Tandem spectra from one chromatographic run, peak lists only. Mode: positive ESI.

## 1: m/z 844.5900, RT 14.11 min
m/z: 509.826, ab: 78
m/z: 566.190, ab: 101
m/z: 626.482, ab: 102
m/z: 644.283, ab: 79
m/z: 711.376, ab: 118
m/z: 714.626, ab: 76
m/z: 732.426, ab: 93
m/z: 781.289, ab: 133
m/z: 788.583, ab: 999
m/z: 826.598, ab: 266

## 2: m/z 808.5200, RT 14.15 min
m/z: 152.007, ab: 94
m/z: 219.175, ab: 52
m/z: 241.158, ab: 50
m/z: 370.176, ab: 173
m/z: 371.179, ab: 169
m/z: 372.181, ab: 46
m/z: 588.344, ab: 44
m/z: 589.347, ab: 133
m/z: 590.350, ab: 93
m/z: 808.518, ab: 999

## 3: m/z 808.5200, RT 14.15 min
m/z: 241.197, ab: 55
m/z: 370.215, ab: 346
m/z: 371.189, ab: 308
m/z: 372.258, ab: 66
m/z: 588.431, ab: 397
m/z: 589.432, ab: 999
m/z: 590.398, ab: 486

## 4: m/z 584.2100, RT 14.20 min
m/z: 237.080, ab: 999
m/z: 238.081, ab: 329
m/z: 239.077, ab: 529
m/z: 311.099, ab: 59
m/z: 312.100, ab: 31
m/z: 313.097, ab: 60

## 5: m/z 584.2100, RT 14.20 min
m/z: 237.079, ab: 181
m/z: 238.072, ab: 73
m/z: 239.059, ab: 113
m/z: 373.090, ab: 44
m/z: 534.338, ab: 121
m/z: 535.155, ab: 999

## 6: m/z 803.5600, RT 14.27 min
m/z: 203.214, ab: 44
m/z: 219.149, ab: 984
m/z: 220.158, ab: 730
m/z: 221.142, ab: 197
m/z: 561.430, ab: 46
m/z: 729.977, ab: 78
m/z: 730.627, ab: 102
m/z: 785.098, ab: 121
m/z: 786.429, ab: 999

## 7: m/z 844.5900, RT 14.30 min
m/z: 408.246, ab: 396
m/z: 626.389, ab: 655
m/z: 627.173, ab: 344
m/z: 759.304, ab: 999
m/z: 760.324, ab: 603
m/z: 784.743, ab: 585
m/z: 800.518, ab: 369
m/z: 818.806, ab: 488
m/z: 826.453, ab: 981
m/z: 827.835, ab: 560

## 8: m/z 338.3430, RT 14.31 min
m/z: 198.251, ab: 40
m/z: 212.237, ab: 47
m/z: 226.219, ab: 46
m/z: 240.206, ab: 46
m/z: 268.259, ab: 36
m/z: 282.263, ab: 42
m/z: 303.296, ab: 445
m/z: 321.335, ab: 999

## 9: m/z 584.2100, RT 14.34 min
m/z: 237.081, ab: 999
m/z: 238.081, ab: 322
m/z: 239.077, ab: 546
m/z: 311.100, ab: 47
m/z: 313.097, ab: 53

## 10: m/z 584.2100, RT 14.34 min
m/z: 237.047, ab: 163
m/z: 238.046, ab: 58
m/z: 239.082, ab: 119
m/z: 373.041, ab: 48
m/z: 534.285, ab: 101
m/z: 535.134, ab: 999

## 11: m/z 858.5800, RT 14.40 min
m/z: 503.256, ab: 897
m/z: 504.293, ab: 999
m/z: 505.313, ab: 241
m/z: 672.647, ab: 214
m/z: 776.420, ab: 201
m/z: 795.366, ab: 200
m/z: 798.306, ab: 223
m/z: 799.430, ab: 291
m/z: 819.896, ab: 341
m/z: 840.571, ab: 388

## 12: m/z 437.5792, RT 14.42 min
m/z: 101.077, ab: 725
m/z: 363.148, ab: 92
m/z: 375.275, ab: 85
m/z: 377.214, ab: 299
m/z: 378.333, ab: 83
m/z: 379.280, ab: 198
m/z: 390.943, ab: 119
m/z: 401.346, ab: 144
m/z: 419.305, ab: 999
m/z: 420.502, ab: 760

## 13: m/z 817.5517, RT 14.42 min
m/z: 120.966, ab: 44
m/z: 163.112, ab: 77
m/z: 179.107, ab: 60
m/z: 204.936, ab: 46
m/z: 219.175, ab: 999
m/z: 283.020, ab: 181
m/z: 463.219, ab: 86
m/z: 535.476, ab: 40
m/z: 566.131, ab: 42
m/z: 625.118, ab: 49

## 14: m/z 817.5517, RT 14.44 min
m/z: 179.181, ab: 41
m/z: 203.141, ab: 50
m/z: 219.135, ab: 999
m/z: 576.260, ab: 48
m/z: 632.428, ab: 69
m/z: 686.886, ab: 33
m/z: 688.363, ab: 247
m/z: 743.014, ab: 71
m/z: 744.375, ab: 770
m/z: 800.705, ab: 60

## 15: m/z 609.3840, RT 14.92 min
m/z: 283.135, ab: 999
m/z: 284.213, ab: 165
m/z: 409.371, ab: 180
m/z: 419.181, ab: 312
m/z: 423.149, ab: 146
m/z: 475.244, ab: 384
m/z: 549.273, ab: 231
m/z: 551.144, ab: 189
m/z: 591.200, ab: 438
m/z: 592.440, ab: 129

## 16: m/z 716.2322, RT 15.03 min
m/z: 223.065, ab: 129
m/z: 237.080, ab: 631
m/z: 267.000, ab: 118
m/z: 281.052, ab: 227
m/z: 285.011, ab: 244
m/z: 299.063, ab: 171
m/z: 341.019, ab: 425
m/z: 355.072, ab: 999
m/z: 359.030, ab: 330
m/z: 429.090, ab: 176

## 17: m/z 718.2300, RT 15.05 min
m/z: 373.157, ab: 115
m/z: 429.078, ab: 188
m/z: 430.180, ab: 148
m/z: 431.096, ab: 337
m/z: 445.138, ab: 129
m/z: 447.128, ab: 316
m/z: 653.079, ab: 109
m/z: 668.296, ab: 183
m/z: 669.183, ab: 999
m/z: 683.252, ab: 483

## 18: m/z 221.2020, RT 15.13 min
m/z: 133.092, ab: 101
m/z: 161.194, ab: 176
m/z: 162.113, ab: 69
m/z: 163.092, ab: 144
m/z: 165.141, ab: 52
m/z: 177.206, ab: 93
m/z: 179.175, ab: 159
m/z: 193.195, ab: 116
m/z: 203.226, ab: 999
m/z: 204.186, ab: 79

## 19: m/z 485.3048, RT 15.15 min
m/z: 239.097, ab: 158
m/z: 355.259, ab: 186
m/z: 397.330, ab: 165
m/z: 411.289, ab: 192
m/z: 425.193, ab: 511
m/z: 427.200, ab: 254
m/z: 466.255, ab: 231
m/z: 467.307, ab: 999
m/z: 468.443, ab: 375
m/z: 476.815, ab: 239

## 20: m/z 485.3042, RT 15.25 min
m/z: 123.042, ab: 688
m/z: 181.084, ab: 999
m/z: 183.064, ab: 511
m/z: 195.099, ab: 677
m/z: 203.155, ab: 506
m/z: 223.096, ab: 470
m/z: 253.140, ab: 432
m/z: 325.165, ab: 470
m/z: 353.192, ab: 749
m/z: 425.182, ab: 550

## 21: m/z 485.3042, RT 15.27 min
m/z: 353.350, ab: 353
m/z: 355.031, ab: 317
m/z: 359.276, ab: 205
m/z: 397.223, ab: 300
m/z: 411.204, ab: 252
m/z: 425.292, ab: 506
m/z: 427.250, ab: 381
m/z: 449.228, ab: 199
m/z: 467.296, ab: 999
m/z: 468.354, ab: 381

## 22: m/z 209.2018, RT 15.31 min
m/z: 100.138, ab: 68
m/z: 113.132, ab: 74
m/z: 149.054, ab: 360
m/z: 151.188, ab: 94
m/z: 152.147, ab: 270
m/z: 167.170, ab: 346
m/z: 177.226, ab: 45
m/z: 182.199, ab: 443
m/z: 191.127, ab: 999
m/z: 192.245, ab: 181

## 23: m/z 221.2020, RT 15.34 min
m/z: 109.141, ab: 102
m/z: 123.155, ab: 126
m/z: 161.153, ab: 197
m/z: 162.022, ab: 77
m/z: 163.214, ab: 341
m/z: 165.051, ab: 118
m/z: 179.203, ab: 142
m/z: 193.160, ab: 166
m/z: 203.214, ab: 999
m/z: 204.210, ab: 159

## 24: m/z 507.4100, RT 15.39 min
m/z: 173.952, ab: 239
m/z: 195.123, ab: 245
m/z: 240.937, ab: 217
m/z: 341.066, ab: 145
m/z: 343.018, ab: 188
m/z: 357.150, ab: 282
m/z: 424.988, ab: 222
m/z: 460.947, ab: 204
m/z: 488.951, ab: 999
m/z: 489.952, ab: 242

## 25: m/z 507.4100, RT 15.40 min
m/z: 357.273, ab: 179
m/z: 419.225, ab: 272
m/z: 447.459, ab: 508
m/z: 448.334, ab: 512
m/z: 449.245, ab: 199
m/z: 461.468, ab: 161
m/z: 471.359, ab: 219
m/z: 489.328, ab: 999
m/z: 490.370, ab: 195
m/z: 498.893, ab: 277

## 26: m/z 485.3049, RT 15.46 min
m/z: 123.043, ab: 635
m/z: 181.085, ab: 502
m/z: 195.100, ab: 689
m/z: 223.095, ab: 593
m/z: 253.144, ab: 474
m/z: 255.118, ab: 571
m/z: 283.121, ab: 503
m/z: 329.172, ab: 748
m/z: 330.177, ab: 999
m/z: 353.192, ab: 657

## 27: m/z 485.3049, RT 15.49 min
m/z: 353.250, ab: 26
m/z: 397.171, ab: 30
m/z: 425.222, ab: 82
m/z: 426.268, ab: 39
m/z: 427.213, ab: 39
m/z: 449.230, ab: 37
m/z: 467.269, ab: 130
m/z: 468.293, ab: 35
m/z: 476.880, ab: 41
m/z: 485.310, ab: 999

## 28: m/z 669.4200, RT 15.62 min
m/z: 369.030, ab: 134
m/z: 411.235, ab: 179
m/z: 425.352, ab: 169
m/z: 469.433, ab: 160
m/z: 539.303, ab: 180
m/z: 609.486, ab: 176
m/z: 611.479, ab: 999
m/z: 625.212, ab: 144
m/z: 651.333, ab: 406
m/z: 660.432, ab: 166

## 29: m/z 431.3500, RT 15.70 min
m/z: 165.116, ab: 407
m/z: 166.109, ab: 243
m/z: 167.085, ab: 999
m/z: 205.135, ab: 92
m/z: 207.099, ab: 247
m/z: 221.152, ab: 122
m/z: 402.379, ab: 78
m/z: 403.359, ab: 308
m/z: 412.393, ab: 96
m/z: 413.350, ab: 636

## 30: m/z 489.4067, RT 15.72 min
m/z: 317.137, ab: 108
m/z: 377.066, ab: 170
m/z: 401.206, ab: 189
m/z: 404.112, ab: 101
m/z: 429.176, ab: 216
m/z: 431.340, ab: 999
m/z: 433.269, ab: 124
m/z: 471.340, ab: 687
m/z: 472.263, ab: 555
m/z: 480.661, ab: 211

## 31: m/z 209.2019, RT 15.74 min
m/z: 113.130, ab: 67
m/z: 121.124, ab: 34
m/z: 123.133, ab: 99
m/z: 149.072, ab: 332
m/z: 151.146, ab: 111
m/z: 167.094, ab: 515
m/z: 181.213, ab: 71
m/z: 191.119, ab: 999

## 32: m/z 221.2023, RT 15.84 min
m/z: 137.132, ab: 62
m/z: 149.196, ab: 51
m/z: 161.042, ab: 219
m/z: 163.209, ab: 81
m/z: 165.216, ab: 93
m/z: 175.132, ab: 204
m/z: 179.133, ab: 182
m/z: 193.107, ab: 108
m/z: 203.220, ab: 999
m/z: 204.131, ab: 106

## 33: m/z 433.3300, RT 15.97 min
m/z: 85.110, ab: 466
m/z: 127.091, ab: 603
m/z: 141.119, ab: 748
m/z: 149.000, ab: 203
m/z: 275.104, ab: 999
m/z: 289.078, ab: 895
m/z: 293.171, ab: 251
m/z: 307.175, ab: 235
m/z: 391.475, ab: 338
m/z: 415.316, ab: 245

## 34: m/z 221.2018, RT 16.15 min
m/z: 123.162, ab: 44
m/z: 133.152, ab: 50
m/z: 161.163, ab: 105
m/z: 162.121, ab: 50
m/z: 165.108, ab: 122
m/z: 175.207, ab: 190
m/z: 179.152, ab: 110
m/z: 193.233, ab: 68
m/z: 203.120, ab: 999
m/z: 204.154, ab: 158

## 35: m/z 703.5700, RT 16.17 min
m/z: 184.048, ab: 999
m/z: 185.033, ab: 335
m/z: 186.039, ab: 130
m/z: 685.043, ab: 38
m/z: 685.690, ab: 167
m/z: 686.688, ab: 36

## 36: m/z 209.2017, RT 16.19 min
m/z: 121.132, ab: 54
m/z: 124.166, ab: 103
m/z: 135.152, ab: 92
m/z: 139.164, ab: 234
m/z: 147.137, ab: 37
m/z: 149.046, ab: 349
m/z: 163.181, ab: 65
m/z: 167.167, ab: 327
m/z: 191.088, ab: 999
m/z: 192.151, ab: 148

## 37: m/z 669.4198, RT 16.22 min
m/z: 364.663, ab: 37
m/z: 423.316, ab: 33
m/z: 425.255, ab: 34
m/z: 483.220, ab: 32
m/z: 487.018, ab: 78
m/z: 609.336, ab: 82
m/z: 611.384, ab: 999
m/z: 639.709, ab: 46
m/z: 660.989, ab: 50

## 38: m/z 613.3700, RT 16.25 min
m/z: 444.182, ab: 71
m/z: 445.185, ab: 98
m/z: 499.242, ab: 52
m/z: 500.245, ab: 465
m/z: 501.248, ab: 999
m/z: 556.308, ab: 57
m/z: 557.311, ab: 268

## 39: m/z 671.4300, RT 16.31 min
m/z: 409.217, ab: 75
m/z: 485.280, ab: 77
m/z: 541.325, ab: 105
m/z: 583.355, ab: 76
m/z: 597.207, ab: 88
m/z: 611.229, ab: 324
m/z: 612.465, ab: 999
m/z: 613.518, ab: 245
m/z: 652.888, ab: 89
m/z: 653.536, ab: 135

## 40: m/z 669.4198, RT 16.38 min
m/z: 295.118, ab: 54
m/z: 539.355, ab: 66
m/z: 555.611, ab: 54
m/z: 593.344, ab: 61
m/z: 604.534, ab: 55
m/z: 609.476, ab: 56
m/z: 611.452, ab: 999
m/z: 613.543, ab: 86
m/z: 633.444, ab: 56
m/z: 651.549, ab: 102

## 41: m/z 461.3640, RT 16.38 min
m/z: 83.068, ab: 56
m/z: 99.102, ab: 383
m/z: 113.094, ab: 86
m/z: 141.099, ab: 718
m/z: 149.065, ab: 64
m/z: 155.138, ab: 644
m/z: 289.101, ab: 999
m/z: 303.116, ab: 867
m/z: 307.171, ab: 279
m/z: 321.167, ab: 240

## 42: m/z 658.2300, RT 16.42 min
m/z: 163.061, ab: 69
m/z: 237.080, ab: 999
m/z: 238.081, ab: 291
m/z: 239.077, ab: 410
m/z: 311.099, ab: 46
m/z: 313.097, ab: 43

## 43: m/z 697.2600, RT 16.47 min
m/z: 523.395, ab: 151
m/z: 609.428, ab: 177
m/z: 612.981, ab: 153
m/z: 623.406, ab: 154
m/z: 637.381, ab: 682
m/z: 638.637, ab: 706
m/z: 639.292, ab: 660
m/z: 678.767, ab: 246
m/z: 679.534, ab: 999
m/z: 680.453, ab: 191

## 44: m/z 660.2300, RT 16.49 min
m/z: 163.061, ab: 85
m/z: 165.058, ab: 47
m/z: 237.080, ab: 864
m/z: 238.081, ab: 492
m/z: 239.077, ab: 999
m/z: 240.078, ab: 206
m/z: 241.073, ab: 123
m/z: 311.099, ab: 35
m/z: 312.099, ab: 32
m/z: 313.097, ab: 78

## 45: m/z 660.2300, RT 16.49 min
m/z: 237.105, ab: 37
m/z: 239.045, ab: 44
m/z: 610.451, ab: 106
m/z: 611.186, ab: 999

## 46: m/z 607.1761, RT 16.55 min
m/z: 149.045, ab: 171
m/z: 163.061, ab: 999
m/z: 181.072, ab: 173
m/z: 221.085, ab: 86
m/z: 225.044, ab: 173
m/z: 237.081, ab: 613
m/z: 281.053, ab: 313
m/z: 299.063, ab: 203
m/z: 311.099, ab: 237
m/z: 495.269, ab: 143

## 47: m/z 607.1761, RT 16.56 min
m/z: 133.000, ab: 73
m/z: 163.035, ab: 831
m/z: 237.079, ab: 999
m/z: 255.162, ab: 85
m/z: 311.084, ab: 846
m/z: 385.077, ab: 898
m/z: 495.308, ab: 60
m/z: 547.339, ab: 93
m/z: 551.330, ab: 611
m/z: 589.470, ab: 119

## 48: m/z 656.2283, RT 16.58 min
m/z: 237.054, ab: 150
m/z: 606.530, ab: 101
m/z: 607.159, ab: 999

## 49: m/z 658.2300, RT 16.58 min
m/z: 163.061, ab: 64
m/z: 237.080, ab: 999
m/z: 238.081, ab: 307
m/z: 239.077, ab: 399
m/z: 311.099, ab: 52
m/z: 313.097, ab: 38

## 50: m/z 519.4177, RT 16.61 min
m/z: 313.207, ab: 124
m/z: 431.293, ab: 110
m/z: 459.223, ab: 338
m/z: 460.128, ab: 125
m/z: 461.304, ab: 188
m/z: 475.246, ab: 136
m/z: 483.331, ab: 87
m/z: 501.451, ab: 999
m/z: 502.465, ab: 215
m/z: 513.881, ab: 88

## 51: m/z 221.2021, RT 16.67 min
m/z: 121.060, ab: 53
m/z: 161.147, ab: 214
m/z: 163.152, ab: 225
m/z: 175.194, ab: 238
m/z: 179.215, ab: 231
m/z: 203.169, ab: 999
m/z: 204.190, ab: 149

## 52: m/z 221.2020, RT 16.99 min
m/z: 123.088, ab: 104
m/z: 125.168, ab: 97
m/z: 159.096, ab: 86
m/z: 161.090, ab: 245
m/z: 163.194, ab: 135
m/z: 165.096, ab: 150
m/z: 175.222, ab: 205
m/z: 179.075, ab: 174
m/z: 203.090, ab: 999
m/z: 204.113, ab: 121

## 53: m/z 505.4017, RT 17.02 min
m/z: 282.116, ab: 165
m/z: 283.083, ab: 266
m/z: 375.267, ab: 132
m/z: 417.244, ab: 232
m/z: 445.307, ab: 297
m/z: 447.234, ab: 336
m/z: 461.007, ab: 148
m/z: 487.522, ab: 872
m/z: 488.424, ab: 441
m/z: 497.065, ab: 999

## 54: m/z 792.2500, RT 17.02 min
m/z: 184.062, ab: 57
m/z: 429.024, ab: 68
m/z: 431.125, ab: 96
m/z: 447.062, ab: 89
m/z: 503.052, ab: 94
m/z: 504.109, ab: 109
m/z: 505.068, ab: 246
m/z: 743.078, ab: 999
m/z: 756.587, ab: 56
m/z: 757.244, ab: 180

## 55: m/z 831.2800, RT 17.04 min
m/z: 184.126, ab: 221
m/z: 647.436, ab: 123
m/z: 711.632, ab: 480
m/z: 729.624, ab: 159
m/z: 730.562, ab: 133
m/z: 746.177, ab: 161
m/z: 770.552, ab: 236
m/z: 771.596, ab: 999
m/z: 772.621, ab: 212
m/z: 813.468, ab: 243

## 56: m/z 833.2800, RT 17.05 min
m/z: 184.074, ab: 999
m/z: 185.078, ab: 72
m/z: 303.371, ab: 35
m/z: 303.940, ab: 34
m/z: 324.252, ab: 31
m/z: 356.079, ab: 39
m/z: 378.706, ab: 30
m/z: 498.939, ab: 31
m/z: 678.465, ab: 31
m/z: 824.952, ab: 34

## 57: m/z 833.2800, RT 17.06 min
m/z: 184.082, ab: 847
m/z: 355.230, ab: 291
m/z: 683.245, ab: 329
m/z: 745.592, ab: 724
m/z: 746.610, ab: 609
m/z: 747.806, ab: 606
m/z: 748.741, ab: 403
m/z: 773.496, ab: 635
m/z: 815.068, ab: 408
m/z: 815.738, ab: 999

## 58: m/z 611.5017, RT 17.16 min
m/z: 312.302, ab: 44
m/z: 355.073, ab: 36
m/z: 379.376, ab: 31
m/z: 443.180, ab: 118
m/z: 499.241, ab: 999
m/z: 555.305, ab: 245

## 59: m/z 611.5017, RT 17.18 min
m/z: 355.077, ab: 48
m/z: 356.111, ab: 47
m/z: 481.280, ab: 71
m/z: 499.237, ab: 77
m/z: 551.254, ab: 114
m/z: 553.321, ab: 65
m/z: 555.280, ab: 999
m/z: 575.499, ab: 47
m/z: 593.298, ab: 90
m/z: 594.432, ab: 61

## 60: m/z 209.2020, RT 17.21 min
m/z: 124.124, ab: 125
m/z: 139.186, ab: 264
m/z: 149.092, ab: 506
m/z: 151.162, ab: 135
m/z: 153.195, ab: 168
m/z: 163.134, ab: 115
m/z: 167.067, ab: 436
m/z: 182.194, ab: 633
m/z: 191.084, ab: 999
m/z: 192.212, ab: 150

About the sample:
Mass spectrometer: LTQ Velos ETD
Method: LC-MS/MS lipidomics, positive mode
Run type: pooled QC
Study: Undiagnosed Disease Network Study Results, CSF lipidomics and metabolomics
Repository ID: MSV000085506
